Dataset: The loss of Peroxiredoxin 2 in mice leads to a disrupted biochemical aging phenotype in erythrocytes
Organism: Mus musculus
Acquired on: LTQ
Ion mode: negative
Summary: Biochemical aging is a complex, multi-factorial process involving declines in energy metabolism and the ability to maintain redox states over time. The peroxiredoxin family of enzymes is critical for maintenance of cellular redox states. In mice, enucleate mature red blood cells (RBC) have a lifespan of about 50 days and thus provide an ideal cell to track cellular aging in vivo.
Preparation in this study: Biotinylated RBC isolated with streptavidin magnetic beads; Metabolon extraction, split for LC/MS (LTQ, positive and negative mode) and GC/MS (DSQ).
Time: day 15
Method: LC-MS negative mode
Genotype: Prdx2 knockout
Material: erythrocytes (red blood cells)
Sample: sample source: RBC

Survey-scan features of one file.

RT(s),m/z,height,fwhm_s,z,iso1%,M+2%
324,271.3,3.4e4,2,-,-,-
324,366.9,3.2e4,3,-,-,-
324,259.1,1.8e4,3,-,-,-
324,392.6,1.3e4,4,-,-,-
325,400.1,1.4e4,4,-,-,-
325,496.3,1.4e4,2,-,-,-
325,241.3,7.8e5,3,1,14,3
325,327.3,9.6e4,2,1,29,-
325,343.2,4.5e4,2,-,-,-
325,106.0,1.8e4,3,-,-,-
325,399.1,1.5e4,2,-,-,-
325,499.4,1.3e4,2,-,-,-
326,481.3,4.6e5,2,1,35,8
326,400.9,2.0e4,5,1,28,-
326,349.4,1.8e4,2,-,-,-
326,513.3,1.8e4,2,1,42,29
326,303.3,8.6e5,2,1,20,-
326,279.3,6.6e5,2,1,20,-
326,339.3,1.3e5,2,1,21,11
326,315.2,2.1e4,2,-,-,-
326,396.3,1.8e4,3,-,-,-
326,348.7,1.6e4,2,-,-,-
326,457.2,1.8e4,2,-,-,-
326,367.3,1.3e4,3,-,-,-
327,330.6,5.2e4,2,-,-,-
327,765.5,1.5e4,9,-,-,-
327,267.3,8.2e4,2,1,19,-
328,329.3,5.6e4,2,-,-,-
328,289.0,3.3e4,2,-,-,-
328,291.1,1.9e4,2,1,27,-
328,632.6,1.9e4,5,1,50,-
328,406.5,2.2e4,14,-,-,-
328,378.4,1.7e4,4,-,-,-
328,357.3,1.3e4,2,-,-,-
328,286.5,1.1e6,2,1,15,-
328,489.3,2.8e5,2,1,36,11
328,221.2,4.2e4,2,1,21,-
328,229.2,4.1e4,2,-,-,-
328,381.3,3.0e4,2,-,-,-
328,550.3,1.4e4,4,-,-,-
329,285.5,2.4e5,1,-,-,-
329,284.5,4.7e4,2,-,-,-
329,542.3,1.4e4,4,-,-,-
329,305.4,7.2e4,2,1,20,-
329,859.6,2.9e4,8,-,-,-
329,541.8,1.9e4,2,-,-,-
329,353.4,1.7e4,6,-,-,-
329,508.9,1.5e4,2,-,-,-
329,543.0,1.3e4,4,-,-,-
329,402.5,1.3e4,3,-,-,-
329,255.3,9.1e6,2,1,17,1
329,473.4,1.6e6,2,1,32,6
329,510.9,5.9e5,2,1,32,-
329,830.3,3.7e5,5,1,60,-
329,301.0,1.0e5,2,-,-,-
329,728.2,3.8e4,2,1,46,-
329,510.0,2.6e4,2,-,-,-
329,316.6,2.5e4,4,-,-,-
329,469.0,2.3e4,2,-,-,-
330,534.7,1.9e5,2,1,31,8
330,533.9,9.7e4,1,-,-,-
330,598.1,1.8e4,4,-,-,-
330,886.2,1.7e4,8,1,71,-
330,232.2,1.3e5,2,1,21,8
330,439.3,2.8e4,2,-,-,-
330,584.0,1.4e4,4,1,36,-
331,303.3,2.6e4,2,-,-,-
331,243.3,2.0e4,2,-,-,-
331,423.2,1.6e4,3,-,-,-
331,327.2,1.6e4,3,-,-,-
331,461.3,1.3e4,3,-,-,-
331,281.3,1.2e6,1,1,18,-
331,326.9,1.5e4,4,-,-,-
331,179.1,1.4e4,12,-,-,-
331,562.8,1.4e4,2,-,-,-
332,351.3,2.1e5,3,1,32,-
332,297.4,4.0e4,4,-,-,-
332,359.3,3.5e4,2,1,30,-
332,858.3,3.0e4,5,-,-,-
332,269.3,3.2e5,1,1,18,4
332,331.3,1.9e5,7,1,22,12
332,808.4,1.1e5,7,1,43,-
332,403.4,7.7e4,16,-,-,-
332,246.3,4.1e4,2,1,19,-
332,620.7,1.5e4,2,-,-,-
333,299.4,3.2e4,3,-,-,-
333,477.5,1.5e4,10,-,-,-
333,459.4,1.4e4,7,-,-,-
333,302.6,4.8e5,1,1,20,3
333,301.6,1.5e5,1,-,-,-
333,300.6,2.5e4,3,-,-,-
333,328.9,2.0e4,3,-,-,-
333,248.2,2.8e5,1,1,17,4
333,445.4,1.2e5,17,1,40,18
333,404.4,2.8e4,16,-,-,-
333,405.5,2.6e4,5,-,-,-
333,648.6,2.5e4,8,1,34,-
334,506.5,1.4e4,4,-,-,-
334,717.5,2.5e4,15,-,-,-
334,205.2,6.0e5,2,1,17,-
